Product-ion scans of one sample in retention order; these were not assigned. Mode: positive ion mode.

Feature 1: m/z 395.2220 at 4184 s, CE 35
173.060:25 185.023:27 201.054:28 237.076:37 251.102:25 255.220:30 283.113:53 293.059:40 301.356:71 309.279:39 310.950:31 323.359:57 335.237:66 337.230:65 339.329:42 353.996:107 359.201:48 376.853:999 378.312:46 379.952:29 382.823:42 387.452:26

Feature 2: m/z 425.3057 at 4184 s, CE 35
136.907:96 223.083:130 227.181:96 237.211:117 264.129:73 300.095:191 328.169:92 351.331:170 365.083:321 366.374:115 367.304:247 379.172:200 381.079:77 383.708:376 384.404:129 388.937:204 393.687:73 398.095:72 401.977:94 403.385:327 404.814:93 406.897:999

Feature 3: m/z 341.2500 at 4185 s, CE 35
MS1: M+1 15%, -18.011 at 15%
109.026:22 121.069:35 135.131:35 149.095:23 247.231:40 305.205:24 323.221:999

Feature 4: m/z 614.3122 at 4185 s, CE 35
308.139:515 309.331:225 314.153:210 425.187:226 429.967:348 463.363:204 472.413:390 521.278:258 531.561:209 533.556:364 556.429:348 567.733:354 568.615:697 578.014:194 580.052:217 584.114:301 590.992:221 595.714:999 596.520:888 597.434:337 604.740:296 605.864:557

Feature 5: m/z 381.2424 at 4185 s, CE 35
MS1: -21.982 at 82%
199.138:26 241.200:26 321.364:39 323.096:26 339.887:48 345.286:26 362.159:74 363.308:999 366.710:22 372.739:36

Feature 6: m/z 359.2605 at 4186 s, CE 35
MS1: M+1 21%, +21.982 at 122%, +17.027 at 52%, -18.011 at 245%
202.247:23 251.278:34 265.306:30 312.800:38 314.222:53 315.158:36 318.095:68 323.237:40 331.229:20 341.245:999

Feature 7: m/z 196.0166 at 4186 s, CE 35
80.992:27 99.010:22 110.019:22 135.079:33 137.045:55 138.047:668 139.159:108 150.935:76 151.915:71 153.097:35 154.972:999 163.096:29 168.068:31 175.942:20 177.097:106 178.163:33 179.145:32 184.171:171

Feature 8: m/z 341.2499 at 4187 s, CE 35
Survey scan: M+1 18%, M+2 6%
109.071:23 121.012:26 135.036:41 160.999:21 175.013:24 231.126:25 247.305:76 305.319:34 323.296:999

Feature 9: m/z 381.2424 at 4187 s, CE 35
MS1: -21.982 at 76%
208.943:21 293.208:21 303.254:21 321.092:25 323.286:24 325.275:25 335.075:49 339.962:64 345.104:25 363.377:999 364.280:41 372.112:46

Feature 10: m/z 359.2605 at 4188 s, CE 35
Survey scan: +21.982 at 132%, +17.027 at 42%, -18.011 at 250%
121.029:22 168.983:23 242.267:24 255.225:20 275.106:23 296.298:36 313.266:59 317.758:78 323.206:149 331.360:25 341.384:999

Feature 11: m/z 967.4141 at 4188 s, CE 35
640.209:454 655.281:166 700.724:890 729.430:464 889.494:348 901.427:999 917.894:502 919.621:990 921.200:281 938.281:217 939.805:121 948.788:866 952.755:158 964.891:272

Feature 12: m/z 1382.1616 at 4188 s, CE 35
1341.647:999

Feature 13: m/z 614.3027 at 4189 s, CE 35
267.216:81 288.001:106 293.310:81 406.876:81 409.855:98 435.813:109 467.515:96 487.300:100 499.261:79 505.453:109 513.272:89 526.331:92 550.797:112 551.568:185 568.024:162 568.878:324 572.817:148 591.510:208 595.606:999 596.289:417 598.018:106 605.195:201

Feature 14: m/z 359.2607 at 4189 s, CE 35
251.308:90 297.675:27 313.345:62 317.808:67 323.362:84 337.849:36 338.805:28 340.422:382 341.365:999

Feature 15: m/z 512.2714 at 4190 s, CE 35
183.041:157 272.933:185 297.008:158 326.274:157 326.877:190 351.368:175 359.402:158 384.075:188 437.927:225 453.209:176 454.288:386 466.220:248 467.231:393 468.960:183 470.662:368 475.927:192 493.973:999 495.093:565 496.662:173 500.897:776 503.137:191 503.964:214

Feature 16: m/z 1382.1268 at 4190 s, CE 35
1319.513:999 1333.295:690 1343.770:341 1372.194:976

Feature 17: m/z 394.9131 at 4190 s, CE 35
169.993:23 227.153:23 275.161:20 295.209:30 322.853:29 335.268:44 337.246:36 349.158:34 351.234:23 352.300:36 354.207:29 358.309:28 377.308:999

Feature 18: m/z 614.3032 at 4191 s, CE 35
221.150:201 249.991:195 341.256:106 356.257:90 400.083:180 405.169:90 425.370:155 485.751:98 492.348:87 510.712:104 557.568:204 559.448:145 567.859:152 568.502:116 572.841:205 578.023:204 584.170:243 585.741:143 592.731:152 595.821:854 596.913:999 605.432:181

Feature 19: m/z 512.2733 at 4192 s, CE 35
191.227:90 251.163:95 272.118:92 293.776:128 309.872:172 341.353:130 355.916:340 381.164:196 391.031:89 412.368:192 452.357:197 453.806:154 454.685:117 467.220:271 471.361:93 477.464:91 481.505:306 492.326:93 494.170:999 495.436:284 503.555:188 504.199:96

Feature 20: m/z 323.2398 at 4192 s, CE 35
120.994:87 133.041:75 134.982:127 149.010:131 157.003:140 169.086:115 179.072:127 180.957:89 185.147:85 205.203:88 217.169:119 247.266:108 249.281:89 263.117:117 265.096:261 268.172:174 277.049:76 279.253:75 282.080:241 287.218:134 305.201:999 308.265:301

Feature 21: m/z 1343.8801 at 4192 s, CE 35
1301.059:279 1326.081:999

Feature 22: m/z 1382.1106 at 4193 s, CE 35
1362.546:731 1363.745:999

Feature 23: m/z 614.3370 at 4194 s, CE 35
225.059:188 272.276:192 301.011:192 336.246:364 351.353:244 448.171:216 465.460:401 501.257:213 525.222:789 527.261:480 544.421:203 559.037:447 568.019:999 569.371:502 576.990:650 578.016:423 583.471:200 593.982:336 595.476:948 596.374:569 602.042:311 605.973:202

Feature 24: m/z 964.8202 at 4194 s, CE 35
283.203:631 529.664:943 681.290:999 684.033:330 696.514:235 790.871:719 809.508:438 872.201:569 875.933:500 909.612:372 919.757:336 921.059:346 923.490:443 928.120:492 936.141:319 946.234:135 947.417:444 948.054:229 960.258:206

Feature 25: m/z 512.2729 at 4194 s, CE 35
195.234:105 207.100:211 256.316:150 307.721:113 319.270:111 327.334:250 369.099:114 400.709:340 444.864:92 447.396:150 449.821:313 451.540:108 465.759:187 466.658:212 468.303:144 470.797:331 471.481:158 476.014:177 488.851:197 494.367:999 495.179:317 503.135:437

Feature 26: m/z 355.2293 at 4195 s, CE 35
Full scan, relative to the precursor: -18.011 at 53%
241.144:30 267.136:44 297.166:36 309.285:21 313.294:81 313.939:326 319.283:21 326.358:392 327.368:91 331.216:36 331.969:31 336.380:185 337.275:999

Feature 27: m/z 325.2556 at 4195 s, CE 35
109.051:24 213.076:27 268.117:270 269.164:999 279.194:20 289.185:22 307.277:194

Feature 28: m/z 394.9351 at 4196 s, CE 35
323.331:24 333.267:38 337.311:61 348.319:35 349.320:26 353.349:20 359.315:21 367.248:24 376.338:188 377.308:999

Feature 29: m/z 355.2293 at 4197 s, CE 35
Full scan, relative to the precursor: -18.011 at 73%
241.229:23 243.179:26 261.165:21 266.988:62 297.194:23 309.338:20 313.786:362 327.363:107 331.793:69 337.369:999

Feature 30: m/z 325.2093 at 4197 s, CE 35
137.029:21 169.087:28 211.126:23 212.016:21 213.080:36 247.264:59 268.138:871 269.141:999 279.189:44 284.091:22 289.231:38 307.241:197

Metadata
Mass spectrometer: LTQ-FT (Thermo Fisher Scientific)
Sample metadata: a blank or control run
Study: LC-MS analysis of parsley
